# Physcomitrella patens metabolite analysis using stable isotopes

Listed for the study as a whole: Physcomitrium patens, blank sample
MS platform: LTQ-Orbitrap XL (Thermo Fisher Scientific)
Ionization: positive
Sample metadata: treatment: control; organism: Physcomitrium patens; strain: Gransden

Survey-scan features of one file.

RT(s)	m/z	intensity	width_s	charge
9	158.961	4.6e5	7	-
9	110.020	2.4e5	24	-
31	110.020	2.3e5	31	-
38	158.961	5.5e5	45	-
52	110.020	2.0e5	14	-
55	158.003	3.5e5	10	-
67	110.020	1.8e5	9	-
91	158.003	4.1e5	26	-
91	110.020	1.8e5	36	-
93	158.961	5.9e5	43	-
93	182.985	2.5e5	12	-
95	199.988	2.9e5	81	-
100	186.956	5.6e5	9	-
105	182.985	2.6e5	12	-
117	158.961	4.9e5	30	-
122	158.003	3.9e5	65	-
127	158.003	3.6e5	15	-
129	182.985	2.2e5	33	-
137	186.956	7.6e5	92	-
137	227.983	2.2e5	116	-
165	182.985	2.0e5	31	-
178	158.003	3.1e5	23	-
196	158.961	4.0e5	27	-
215	158.961	1.6e5	13	-
222	186.956	3.3e5	21	-
246	186.956	3.8e5	52	-
246	232.980	3.6e5	128	1
273	167.013	1.7e5	9	-
275	151.035	6.6e6	10	1
275	110.009	2.9e6	6	1
277	151.035	6.5e6	10	1
277	128.019	7.7e5	10	1
277	156.014	7.5e5	10	1
277	265.016	7.2e5	8	1
277	223.989	5.4e5	8	1
277	167.013	4.2e5	8	1
277	111.010	3.9e5	8	1
277	125.986	3.8e5	10	1
277	169.046	3.1e5	10	1
277	197.041	2.7e5	13	1
277	263.933	2.6e5	8	1
277	242.000	2.5e5	8	1
277	102.034	2.4e5	10	-
277	304.960	1.9e5	8	-
279	110.009	3.1e6	8	1
279	152.036	8.4e5	8	1
279	190.979	7.4e5	10	1
279	149.953	6.0e5	10	1
279	194.975	3.0e5	10	1
279	153.948	2.4e5	12	-
281	182.985	2.0e5	55	-
286	244.166	2.6e5	10	1
294	182.985	2.2e5	22	-
294	141.959	1.8e5	8	-
305	147.113	1.0e6	11	1
305	182.985	2.3e5	16	1
305	141.959	1.9e5	13	-
305	158.003	1.8e5	29	-
310	164.074	5.9e5	10	1
312	106.951	2.4e5	7	-
314	206.886	3.3e6	6	1
314	190.912	4.7e5	11	-
316	122.925	7.2e6	7	1
316	274.873	6.8e5	11	-
316	526.758	6.3e5	11	1
316	442.796	5.6e5	11	1
316	610.719	5.2e5	11	-
316	358.835	5.2e5	11	-
316	694.680	4.5e5	11	-
316	778.642	4.0e5	11	1
316	862.603	3.5e5	11	1
316	946.565	2.4e5	11	1
316	696.678	2.4e5	11	-
316	612.717	2.3e5	11	-
316	1030.526	1.8e5	9	1
316	787.628	1.7e5	9	1
316	829.609	1.7e5	9	1
318	290.847	6.5e6	11	1
318	206.886	4.8e6	7	1
318	542.731	3.2e6	11	1
318	458.770	2.6e6	11	1
318	374.809	1.9e6	11	1
318	626.693	1.7e6	11	1
318	710.654	1.3e6	11	1
318	794.616	1.2e6	11	1
318	878.577	8.5e5	9	1
318	189.160	7.2e5	13	1
318	962.539	6.1e5	9	1
318	1046.500	3.5e5	7	1
318	546.728	2.9e5	11	-
318	753.634	2.5e5	7	1
318	837.596	2.4e5	7	1
318	798.612	2.3e5	11	-
318	882.573	2.2e5	9	-
318	714.650	2.2e5	11	-
318	464.726	2.0e5	9	-
318	380.765	2.0e5	7	-
318	966.534	1.8e5	9	-
318	296.804	1.7e5	11	-
318	630.689	1.7e5	11	-
318	1132.460	1.7e5	7	1
318	632.649	1.6e5	7	-
318	745.647	1.6e5	9	1
319	122.924	8.8e6	7	1
321	175.119	6.7e6	9	1
321	213.075	2.0e6	7	1
321	251.031	1.3e6	7	-
321	334.992	1.1e6	7	-
321	418.953	9.7e5	7	-
321	586.876	7.4e5	7	-
321	670.838	7.1e5	7	-
321	502.915	6.4e5	7	-
321	297.036	5.2e5	7	-
321	754.799	3.5e5	7	-
321	672.836	3.4e5	7	-
321	588.874	2.8e5	7	-
321	504.913	2.2e5	7	-
321	336.990	2.1e5	5	-
321	756.797	2.1e5	7	-
321	838.760	1.8e5	7	-
323	175.119	6.7e6	7	1
323	372.235	8.5e5	6	-
323	380.062	3.5e5	6	-
323	418.018	2.5e5	7	-
323	387.187	2.4e5	7	-
323	425.143	2.0e5	5	-
325	236.080	1.0e6	7	-
325	342.106	6.6e5	7	1
325	212.842	2.0e5	19	-
325	478.262	1.6e5	7	-
327	304.150	2.8e6	11	1
327	198.124	1.6e6	9	1
327	152.579	5.1e5	5	2
327	143.573	5.1e5	7	-
327	174.886	3.0e5	5	-
327	217.100	2.2e5	9	-
328	462.228	1.6e6	7	1
328	265.116	3.1e5	12	1
328	575.222	2.0e5	7	-
330	265.112	2.3e7	12	1
330	133.060	9.9e6	9	-
330	122.071	6.2e5	10	1
330	266.110	3.2e5	12	-
330	144.048	2.9e5	7	1
332	133.561	1.2e6	12	-
332	142.026	5.9e5	5	1
332	261.037	5.0e5	14	1
332	134.057	4.0e5	12	-
332	298.993	3.4e5	10	1
332	265.105	2.9e5	10	-
332	243.026	2.3e5	14	1
332	265.118	2.1e5	9	1
332	160.576	1.7e5	7	-
333	203.103	9.2e5	9	1
333	402.056	2.6e5	9	-
333	320.145	2.0e5	9	1
335	106.050	8.0e6	10	1
335	366.079	1.5e6	9	1
335	142.026	8.7e5	9	1
335	211.092	3.9e5	9	-
335	274.080	3.0e5	9	-
335	144.618	2.0e5	9	-
337	133.060	1.0e7	9	1
337	106.050	9.3e6	7	1
337	266.160	1.6e6	7	1
337	393.090	9.6e5	7	1
337	238.103	3.4e5	7	-
337	396.090	1.9e5	7	-
337	423.101	1.6e5	7	-
339	286.113	1.9e5	5	-
340	279.048	3.1e5	7	-
340	204.027	2.6e5	7	-
342	134.045	5.0e6	8	1
342	196.961	9.3e5	10	-
342	116.034	3.5e5	5	-
342	294.938	2.2e5	8	-
342	394.074	2.1e5	8	-
342	392.915	1.9e5	8	-
344	147.076	2.9e7	6	1
344	134.045	4.9e6	12	1
344	130.050	3.6e6	10	1
344	104.107	2.2e6	6	1
344	184.073	6.6e5	10	1
344	232.022	2.6e5	8	-
344	407.106	2.5e5	10	1
344	280.114	2.4e5	8	-
344	672.022	2.0e5	6	-
345	130.050	3.9e6	6	1
345	148.080	1.6e6	10	1
345	489.099	7.9e5	6	1
345	587.076	4.0e5	6	1
345	685.053	3.6e5	6	1
345	733.146	2.7e5	6	-
345	831.123	2.6e5	6	-
345	929.100	2.2e5	6	-
345	635.168	2.0e5	8	-
345	391.122	1.8e5	8	-
345	783.030	1.6e5	6	-
347	147.076	2.1e7	7	1
347	293.146	1.4e6	8	1
347	537.192	2.2e5	8	1
347	275.124	1.9e5	10	-
349	120.066	1.7e6	8	-
349	140.011	5.6e5	12	-
350	250.140	2.8e5	8	-
352	148.060	4.4e6	7	1
352	258.110	2.8e6	12	1
352	247.058	1.9e5	10	-
354	104.071	4.5e6	7	1
354	238.049	2.1e5	10	1
354	251.124	1.7e5	7	-
355	104.071	3.2e6	7	1
355	295.114	4.4e5	8	1
355	102.055	2.6e5	14	-
355	504.156	2.3e5	8	1
355	394.111	2.0e5	7	1
357	148.060	1.5e7	10	1
357	163.060	5.4e5	7	-
359	262.103	3.0e6	10	1
359	130.050	1.2e6	8	1
359	176.103	1.1e6	8	1
359	279.048	5.5e5	12	1
359	261.037	5.2e5	12	1
359	328.124	4.6e5	8	1
359	145.050	2.9e5	5	-
360	148.061	8.7e6	9	-
360	414.046	3.0e5	12	1
360	343.124	2.6e5	14	1
360	298.062	1.9e5	9	-
360	459.111	1.8e5	10	1
360	219.027	1.7e5	14	-
362	152.584	8.1e6	7	2
362	304.162	5.2e6	10	1
362	129.582	7.5e5	7	-
362	198.097	6.7e5	14	1
362	144.071	5.5e5	7	-
362	242.616	3.7e5	9	2
362	175.119	2.3e5	9	-
364	152.584	6.8e6	10	2
364	417.160	1.8e5	9	1
366	323.643	6.4e5	7	2
366	490.177	5.4e5	9	1
366	441.101	3.9e5	10	1
367	360.150	3.0e6	8	1
367	685.240	7.7e5	10	1
367	381.079	3.6e5	8	1
367	702.267	3.2e5	8	1
367	263.088	2.8e5	10	1
367	204.087	1.9e5	10	1
369	861.294	4.1e5	8	1
369	477.157	3.1e5	8	1
369	117.030	3.0e5	13	-
372	177.062	1.3e7	11	1
372	519.178	4.6e6	9	1
372	353.116	3.3e6	9	1
372	695.233	8.9e5	9	1
372	215.018	4.3e5	9	-
374	134.056	1.5e6	9	1
374	427.095	1.8e5	9	-
376	681.231	5.6e6	9	1
376	191.103	7.0e5	11	-
376	857.285	4.5e5	9	-
379	522.203	5.3e6	9	1
379	1026.372	1.9e6	7	1
379	1185.400	9.1e5	9	1
379	543.132	5.8e5	9	1
379	1107.323	2.3e5	7	-
379	603.153	2.1e5	9	-
379	558.088	1.6e5	9	-
381	325.113	1.4e7	15	1
381	649.219	2.6e6	9	1
381	505.176	2.5e6	15	1
381	829.282	1.8e6	7	1
381	1009.346	1.2e6	9	1
381	864.319	1.1e6	7	-
381	487.166	1.1e6	14	1
381	1023.348	3.4e5	14	1
381	811.271	3.2e5	9	-
381	272.134	2.6e5	9	-
383	163.060	1.3e6	7	1
383	127.039	4.7e5	11	1
383	255.107	4.4e5	9	-
383	1189.410	4.3e5	9	1
383	1206.436	3.9e5	7	1
383	259.081	3.4e5	18	1
383	861.294	3.3e5	11	1
383	325.107	1.9e5	11	-
383	134.081	1.7e5	9	-
385	276.119	1.6e6	9	1
385	145.050	1.1e6	11	1
385	116.071	9.3e5	7	-
385	847.293	6.2e5	15	1
385	286.092	5.4e5	11	1
385	381.079	4.7e5	20	1
385	618.236	3.3e5	9	1
385	458.187	2.4e5	7	-
388	343.123	4.5e6	15	1
388	685.240	3.3e6	13	1
388	523.187	2.1e6	11	1
388	163.060	1.9e6	9	1
388	1027.357	1.7e6	11	1
388	361.134	1.0e6	11	1
388	289.092	9.6e5	18	1
388	339.115	8.3e5	13	1
388	1106.379	7.9e5	11	2
388	1369.473	5.2e5	11	1
388	204.087	4.0e5	13	1
388	321.104	3.6e5	11	-
388	388.181	3.5e5	13	1
388	307.102	3.3e5	15	1
388	1117.388	3.0e5	6	2
388	843.284	2.9e5	11	1
388	1027.858	2.2e5	9	1
388	1198.415	1.9e5	9	2
388	1187.406	1.6e5	11	1
390	360.150	7.6e6	22	1
390	702.267	2.5e6	17	1
390	1044.383	1.8e6	13	1
390	159.051	1.3e6	11	1
390	1386.500	3.4e5	13	1
390	1114.892	2.8e5	11	2
390	501.168	2.8e5	13	1
392	311.127	2.3e5	8	-
392	723.196	1.7e5	17	-
394	196.064	1.1e7	11	1
394	391.120	4.9e6	8	1
394	241.122	8.5e5	11	1
394	354.108	7.8e5	10	1
394	586.177	6.1e5	6	-
394	376.127	5.9e5	11	1
394	358.117	2.4e5	11	-
394	1239.440	1.9e5	8	-
396	555.207	2.1e6	11	1
396	667.229	1.8e6	13	1
396	213.090	1.4e6	11	1
396	897.323	1.1e6	11	1
396	538.180	6.0e5	13	1
396	862.286	2.5e5	11	1
398	684.256	8.4e5	22	1
398	1026.373	5.3e5	13	-
398	879.313	2.1e5	9	-
400	864.319	6.4e5	11	1
400	1009.346	3.0e5	15	1
400	205.118	2.0e5	18	-
400	717.260	1.9e5	11	1
402	522.203	2.1e6	9	1
402	1188.426	1.7e5	14	1
405	246.091	2.5e5	20	1
407	829.282	1.6e6	18	1
407	846.309	1.3e6	14	1
407	649.219	1.2e6	12	1
407	242.087	4.1e5	18	1
407	231.613	3.4e5	12	2
412	236.149	1.9e6	11	1
414	217.106	1.4e7	10	2
414	433.204	2.7e6	10	1
414	712.270	1.1e6	6	2
414	1008.362	8.7e5	10	1
414	631.243	5.9e5	8	2
414	388.164	5.6e5	8	-
414	550.217	5.2e5	8	-
414	206.102	2.4e5	10	-
414	304.162	2.3e5	10	-
414	272.106	2.1e5	8	2
414	208.592	1.9e5	10	-
416	991.335	1.7e6	10	1
416	101.060	8.3e5	9	-
416	811.272	8.1e5	8	1
416	137.081	4.2e5	9	-
416	793.296	3.8e5	8	2
418	230.096	8.0e5	7	1
418	1153.388	7.7e5	10	1
418	386.148	5.5e5	6	-
418	973.325	3.3e5	10	1
418	1170.414	2.1e5	7	1
418	197.106	1.7e5	8	-
420	281.627	8.0e6	8	2
420	256.082	5.3e6	8	1
420	177.039	4.2e6	8	1
420	339.092	3.0e6	10	1
420	346.148	2.4e6	8	2
420	501.145	1.7e6	8	1
420	450.669	1.2e6	6	2
420	291.130	9.3e5	8	1
420	405.162	7.3e5	8	-
420	277.103	7.3e5	8	-
420	518.172	7.1e5	8	1
420	677.177	6.9e5	6	1
420	174.087	6.4e5	8	-
420	663.198	6.0e5	8	1
420	515.191	4.3e5	6	2
420	240.121	4.1e5	8	3
420	124.039	3.5e5	8	-
420	694.204	3.2e5	8	1
420	283.135	3.0e5	8	-
420	1315.441	2.8e5	8	1
420	825.251	2.6e5	8	1
420	680.225	2.5e5	8	1
420	359.677	2.5e5	8	-
420	664.116	2.3e5	8	-
